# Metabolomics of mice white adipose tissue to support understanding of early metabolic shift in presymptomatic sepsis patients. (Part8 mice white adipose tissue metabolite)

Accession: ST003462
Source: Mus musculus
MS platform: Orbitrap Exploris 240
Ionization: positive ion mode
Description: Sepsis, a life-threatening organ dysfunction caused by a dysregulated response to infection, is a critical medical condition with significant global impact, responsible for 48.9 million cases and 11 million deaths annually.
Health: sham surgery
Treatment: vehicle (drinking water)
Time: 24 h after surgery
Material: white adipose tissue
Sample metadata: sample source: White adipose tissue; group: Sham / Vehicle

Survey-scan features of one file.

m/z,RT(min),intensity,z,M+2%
94.065,1.55,8.4e4,-,-
148.097,1.55,6.8e4,-,-
215.016,1.58,2.4e5,1,-
260.197,1.58,9.9e4,-,-
230.990,1.58,6.2e4,-,-
224.077,1.59,7.8e4,-,-
134.118,1.60,3.5e5,-,-
186.106,1.61,1.9e5,1,-
292.018,1.61,1.0e5,-,-
144.066,1.64,1.5e5,-,-
161.092,1.64,1.3e5,-,-
125.071,1.64,1.1e5,-,-
175.108,1.66,6.1e4,-,-
248.113,1.72,1.5e5,-,-
141.066,1.72,8.0e4,-,-
127.073,1.75,2.9e5,-,-
114.091,1.76,2.6e5,-,-
462.825,1.78,1.8e5,-,-
484.828,1.78,1.3e5,-,-
400.800,1.78,8.8e4,-,-
467.801,1.78,6.7e4,-,-
132.958,1.80,2.3e5,-,-
236.149,1.80,1.9e5,-,-
480.835,1.80,6.3e4,-,-
229.118,1.81,7.9e4,-,-
81.047,1.82,1.5e5,-,-
255.097,1.82,7.9e4,-,-
122.071,1.87,1.8e5,-,-
159.013,1.87,1.2e5,-,-
256.275,1.89,4.9e5,-,-
167.091,1.89,4.0e5,1,-
140.143,1.89,2.0e5,-,-
431.818,1.89,1.2e5,1,22
173.165,1.89,9.7e4,-,-
205.118,1.90,9.1e4,-,-
114.091,1.91,2.8e5,-,-
74.060,1.91,1.2e5,-,-
134.081,1.91,7.9e4,-,-
116.071,1.93,6.1e5,1,-
130.050,1.93,5.4e5,1,-
145.050,1.93,1.5e5,-,-
132.958,1.94,3.1e5,-,-
146.118,1.94,1.5e5,-,-
104.963,1.94,8.6e4,-,-
76.039,1.94,7.2e4,-,-
88.076,1.96,2.6e5,-,-
212.113,1.97,2.2e5,-,-
217.068,1.97,1.8e5,-,-
205.101,2.00,8.2e4,-,-
150.969,2.06,1.6e5,-,-
190.964,2.09,2.3e5,1,-
189.073,2.09,2.1e5,1,-
307.915,2.09,6.5e4,-,-
308.899,2.10,1.4e5,1,-
101.060,2.14,5.1e5,1,-
176.984,2.16,2.1e5,-,-
141.959,2.23,2.1e5,-,-
159.969,2.24,9.7e4,-,-
185.185,2.24,7.1e4,-,-
113.964,2.24,6.5e4,-,-
150.058,2.33,5.8e5,1,5
133.032,2.33,1.8e5,-,-
104.053,2.33,1.2e5,-,-
89.964,2.35,7.4e5,-,-
137.970,2.35,8.3e4,-,-
88.076,2.43,2.5e5,-,-
145.049,2.45,3.5e5,-,-
85.028,2.45,2.7e5,1,-
462.825,2.45,1.5e5,1,18
205.121,2.45,1.1e5,-,-
80.049,2.46,7.8e5,-,-
192.159,2.50,7.5e4,-,-
114.091,2.51,2.6e5,-,-
130.050,2.62,7.0e5,1,-
89.964,2.66,7.2e5,-,-
86.096,2.66,2.5e5,1,-
116.071,2.67,2.3e5,1,-
135.969,2.69,4.3e5,-,-
176.972,2.70,2.5e5,-,-
79.956,2.80,1.3e5,-,-
146.092,2.82,6.7e4,-,-
192.159,2.91,1.5e5,-,-
164.948,3.02,6.7e4,-,-
96.982,3.16,6.8e4,-,-
464.722,3.17,6.5e4,-,-
306.159,3.25,7.3e4,-,-
467.801,3.25,6.4e4,-,-
318.792,3.28,7.6e4,-,-
139.050,3.32,9.5e4,-,-
487.178,3.33,6.4e4,-,-
263.889,3.43,2.7e5,-,-
88.076,3.43,2.6e5,-,-
282.883,3.47,1.3e5,-,-
264.873,3.48,3.2e5,-,-
107.070,3.56,2.4e5,1,-
89.060,3.56,1.7e5,-,-
281.899,3.62,8.8e4,-,-
136.062,3.67,1.2e5,-,-
135.969,3.69,4.3e5,-,-
136.953,3.71,7.0e4,-,-
134.961,3.73,8.8e4,-,-
132.102,3.83,4.3e5,1,-
86.096,3.83,4.2e5,1,-
99.080,3.83,9.0e4,-,-
218.139,3.89,8.1e4,-,-
90.948,3.90,8.4e4,-,-
484.828,3.92,1.2e5,1,-
257.247,3.97,1.5e5,-,-
313.310,3.98,1.8e5,-,-
97.162,3.98,1.2e5,-,-
73.969,4.00,3.2e5,-,-
119.959,4.00,1.5e5,-,-
134.961,4.00,8.8e4,-,-
88.076,4.01,2.0e5,-,-
359.041,4.01,8.1e4,-,-
360.025,4.01,7.6e4,-,-
483.172,4.01,6.3e4,-,-
242.089,4.02,6.8e5,1,10
477.391,4.02,2.8e5,-,-
478.397,4.02,1.5e5,1,-
337.241,4.02,1.5e5,-,-
383.247,4.02,1.4e5,1,-
382.239,4.02,1.3e5,-,-
532.317,4.02,1.2e5,2,-
618.548,4.02,1.1e5,1,-
287.087,4.02,1.0e5,-,-
164.147,4.02,1.0e5,-,-
813.624,4.02,7.9e4,1,-
531.815,4.02,7.8e4,-,-
143.162,4.02,6.7e4,-,-
241.083,4.04,1.1e5,-,-
476.384,4.04,1.0e5,-,-
96.155,4.04,6.1e4,-,-
140.152,4.06,3.1e5,-,-
94.147,4.06,1.9e5,-,-
150.055,4.11,2.0e5,1,-
168.066,4.11,2.0e5,1,-
89.964,4.12,6.8e5,-,-
252.144,4.12,9.8e4,-,-
88.076,4.16,2.2e5,-,-
163.940,4.16,9.9e4,-,-
162.956,4.17,2.3e5,-,-
462.825,4.17,1.0e5,1,-
79.956,4.17,7.4e4,-,-
467.801,4.18,6.6e4,-,-
470.811,4.18,6.5e4,-,-
232.027,4.18,6.5e4,-,-
86.096,4.19,8.2e5,1,-
484.828,4.19,1.1e5,1,-
363.790,4.19,7.1e4,1,-
485.811,4.21,6.5e4,-,-
90.971,4.22,1.2e5,-,-
103.050,4.23,7.7e4,-,-
114.066,4.24,6.3e4,-,-
254.139,4.25,1.2e5,-,-
216.978,4.25,8.7e4,-,-
335.006,4.28,7.2e5,1,47
295.066,4.28,2.5e5,-,-
175.002,4.28,2.3e5,-,-
119.959,4.28,1.9e5,-,-
118.966,4.28,1.7e5,-,-
115.963,4.28,1.2e5,-,-
236.971,4.28,1.0e5,-,-
148.977,4.29,1.9e5,-,-
114.066,4.29,6.9e4,-,-
225.126,4.30,1.0e5,-,-
215.994,4.31,2.3e5,-,-
217.992,4.31,1.1e5,-,-
181.026,4.33,3.7e5,-,-
167.091,4.36,6.9e5,1,-
119.070,4.36,6.1e4,-,-
139.050,4.37,5.5e5,1,-
146.118,4.37,4.2e5,1,-
121.040,4.37,2.9e5,-,-
112.050,4.37,1.6e5,-,-
75.044,4.37,9.6e4,-,-
484.828,4.37,9.2e4,1,-
462.825,4.37,6.4e4,1,-
152.107,4.38,4.9e5,1,-
262.129,4.38,3.2e5,-,-
295.891,4.38,6.3e4,-,-
189.073,4.39,4.8e5,-,-
83.060,4.39,9.6e4,-,-
264.101,4.39,6.7e4,-,-
165.055,4.41,3.8e5,-,-
136.076,4.41,1.9e5,-,-
338.182,4.43,9.3e4,-,-
231.084,4.44,1.3e5,-,-
133.050,4.44,8.4e4,-,-
219.134,4.46,7.3e4,-,-
258.108,4.47,1.5e5,-,-
126.066,4.47,1.1e5,-,-
79.956,4.48,7.0e4,-,-
74.060,4.49,3.5e5,-,-
114.055,4.49,7.3e4,-,-
132.958,4.52,6.2e5,-,-
102.091,4.52,1.8e5,-,-
203.178,4.52,1.5e5,-,-
322.915,4.52,1.1e5,-,-
204.979,4.52,6.2e4,-,-
261.144,4.53,6.0e5,-,-
88.076,4.53,3.0e5,-,-
282.120,4.53,2.8e5,-,-
102.128,4.53,8.6e4,-,-
213.123,4.54,8.1e4,-,-
511.200,4.54,7.2e4,-,-
175.023,4.56,1.4e5,-,-
252.965,4.56,7.9e4,-,-
245.077,4.61,8.0e5,1,-
132.958,4.61,6.4e5,-,-
118.123,4.61,3.0e5,-,-
154.123,4.61,1.6e5,-,-
345.002,4.61,1.2e5,-,-
444.927,4.61,1.0e5,-,-
172.146,4.61,9.5e4,-,-
96.081,4.61,7.8e4,-,-
235.119,4.64,1.8e5,-,-
338.182,4.66,3.6e5,1,-
86.060,4.66,1.9e5,-,-
208.154,4.66,1.2e5,-,-
196.181,4.67,4.3e5,-,-
338.075,4.67,3.2e5,-,-
210.112,4.67,2.0e5,1,-
136.062,4.67,1.3e5,-,-
96.044,4.68,1.8e5,-,-
354.642,4.69,1.4e5,-,-
195.076,4.70,1.1e5,-,-
124.053,4.72,2.6e5,-,-
307.025,4.73,5.4e5,-,-
309.023,4.73,2.8e5,-,-
202.004,4.73,2.3e5,-,-
252.123,4.73,1.7e5,1,-
204.002,4.73,9.1e4,-,-
241.155,4.73,6.3e4,-,-
250.144,4.74,1.8e5,1,-
159.013,4.74,1.2e5,-,-
233.150,4.75,6.9e4,-,-
135.044,4.75,6.3e4,-,-
198.209,4.77,1.2e5,-,-
230.175,4.77,9.4e4,-,-
172.170,4.77,8.2e4,-,-
159.065,4.78,1.1e5,-,-
209.092,4.80,6.6e4,-,-
84.044,4.81,1.8e5,-,-
97.028,4.81,1.7e5,-,-
123.092,4.81,9.7e4,-,-
229.155,4.82,1.3e5,-,-
218.175,4.82,6.8e4,-,-
236.128,4.83,3.4e5,-,-
89.071,4.83,8.4e4,-,-
156.138,4.84,3.9e5,1,-
276.144,4.84,1.9e5,-,-
177.076,4.84,8.3e4,-,-
431.819,4.85,7.7e4,-,-
212.206,4.88,1.2e5,2,-
387.089,4.88,1.2e5,-,-
217.068,4.89,9.0e4,-,-
485.811,4.89,6.3e4,-,-
150.969,4.90,5.1e5,-,-
196.097,4.90,1.4e5,-,-
378.081,4.90,6.7e4,-,-
435.202,4.91,6.9e5,1,-
153.066,4.94,2.0e5,-,-
238.144,4.95,3.1e5,-,-
117.055,4.95,1.3e5,-,-
135.102,4.95,7.6e4,-,-
104.963,4.96,1.7e5,-,-
178.123,4.96,1.4e5,1,-
478.108,5.00,3.8e5,1,-
385.129,5.00,3.5e5,-,-
203.139,5.01,4.1e5,-,-
246.206,5.01,2.9e5,-,-
199.128,5.05,9.2e4,-,-
282.170,5.05,7.1e4,1,-
261.144,5.05,6.5e4,-,-
138.043,5.06,4.1e5,-,-
599.091,5.06,3.4e5,-,-
313.126,5.06,2.6e5,-,-
369.013,5.06,2.2e5,-,-
153.066,5.06,1.7e5,-,-
601.089,5.06,1.7e5,-,-
159.028,5.06,1.2e5,-,-
310.176,5.06,1.1e5,-,-
368.193,5.06,8.4e4,-,-
274.201,5.06,7.9e4,-,-
442.769,5.08,1.4e5,2,-
80.049,5.09,7.6e5,-,-
245.100,5.09,4.7e5,-,-
307.122,5.09,2.9e5,-,-
199.181,5.12,3.9e5,1,-
246.206,5.12,1.9e5,-,-
284.099,5.12,1.2e5,-,-
152.057,5.12,1.2e5,-,-
149.961,5.12,9.2e4,-,-
83.049,5.12,8.4e4,-,-
271.075,5.13,3.2e5,1,-
203.139,5.14,1.5e5,-,-
173.078,5.15,3.0e5,-,-
168.123,5.15,2.1e5,-,-
133.086,5.15,2.1e5,-,-
187.144,5.15,1.1e5,-,-
130.159,5.15,6.2e4,-,-
150.969,5.19,5.6e5,-,-
115.075,5.19,1.6e5,-,-
243.183,5.20,7.7e5,2,-
485.359,5.20,3.1e5,-,-
236.128,5.20,2.9e5,1,-
334.690,5.20,1.4e5,-,-
99.044,5.21,4.1e5,-,-
71.049,5.21,6.7e4,-,-
244.191,5.22,5.1e5,-,-
310.140,5.24,7.2e4,-,-
189.123,5.25,1.3e5,-,-
160.076,5.26,6.0e5,-,-
152.057,5.26,1.8e5,-,-
177.102,5.26,7.0e4,-,-
165.031,5.27,2.8e5,1,-
462.269,5.28,3.8e5,2,-
464.235,5.30,2.1e5,-,-
406.711,5.30,1.2e5,2,-
240.144,5.30,1.1e5,-,-
149.081,5.30,7.9e4,-,-
131.070,5.31,1.1e5,-,-
217.155,5.32,1.6e5,-,-
323.039,5.34,2.3e5,-,-
345.224,5.34,2.0e5,-,-
122.096,5.34,9.8e4,-,-
113.060,5.37,2.3e5,-,-
314.850,5.37,7.5e4,-,-
250.144,5.38,3.0e5,1,-
220.146,5.38,1.5e5,-,-
276.180,5.38,9.1e4,-,-
150.055,5.39,1.1e5,-,-
276.108,5.40,1.8e5,1,-
101.060,5.40,1.3e5,-,-
84.960,5.40,1.2e5,-,-
629.860,5.43,1.1e5,-,-
260.160,5.44,7.1e4,-,-
239.175,5.45,9.1e4,-,-
167.082,5.45,6.7e4,-,-
252.109,5.46,4.7e5,1,-
136.062,5.46,1.5e5,-,-
144.138,5.46,1.2e5,-,-
100.112,5.46,1.1e5,-,-
138.128,5.47,2.2e5,-,-
239.149,5.50,2.7e5,-,-
256.175,5.50,1.6e5,-,-
252.159,5.51,7.4e5,1,-
170.160,5.51,1.5e5,-,-
121.954,5.51,7.8e4,-,-
596.295,5.52,6.5e5,-,-
823.345,5.52,5.6e5,-,-
611.761,5.52,5.6e5,1,-
801.361,5.52,4.9e5,-,-
175.134,5.52,4.9e5,-,-
138.093,5.52,4.6e5,-,-
479.763,5.52,4.3e5,-,-
558.341,5.52,4.2e5,-,-
698.324,5.52,3.6e5,-,-
109.092,5.52,3.3e5,-,-
973.484,5.52,3.2e5,-,-
679.851,5.52,3.0e5,-,-
136.081,5.52,2.6e5,-,-
804.367,5.52,2.4e5,-,-
446.182,5.52,2.3e5,-,-
423.167,5.52,2.0e5,-,-
291.064,5.52,2.0e5,-,-
447.189,5.52,1.8e5,-,-
745.429,5.52,1.7e5,-,-
155.097,5.52,1.5e5,-,-
593.287,5.52,1.4e5,-,-
258.089,5.52,1.3e5,-,-
627.233,5.52,1.3e5,-,-
315.064,5.52,1.3e5,-,-
385.212,5.52,1.2e5,-,-
296.043,5.52,1.1e5,-,-
212.092,5.52,1.1e5,-,-
98.099,5.52,9.4e4,-,-
272.066,5.52,8.3e4,-,-
278.057,5.52,7.2e4,-,-
405.004,5.52,6.9e4,-,-
551.145,5.52,6.8e4,-,-
340.221,5.52,6.3e4,-,-
126.118,5.53,7.9e5,-,-
595.288,5.53,2.9e5,-,-
195.112,5.53,2.5e5,-,-
113.087,5.53,2.0e5,-,-
400.177,5.53,1.9e5,-,-
437.162,5.53,1.4e5,-,-
108.086,5.53,1.0e5,-,-
218.100,5.53,1.0e5,-,-
112.081,5.53,9.8e4,-,-
273.055,5.53,9.2e4,-,-
305.080,5.53,7.7e4,-,-
172.124,5.54,2.8e5,-,-
225.196,5.54,1.3e5,-,-
127.050,5.54,8.9e4,-,-
391.997,5.54,7.0e4,-,-
265.079,5.55,1.7e5,-,-
114.066,5.55,8.0e4,-,-
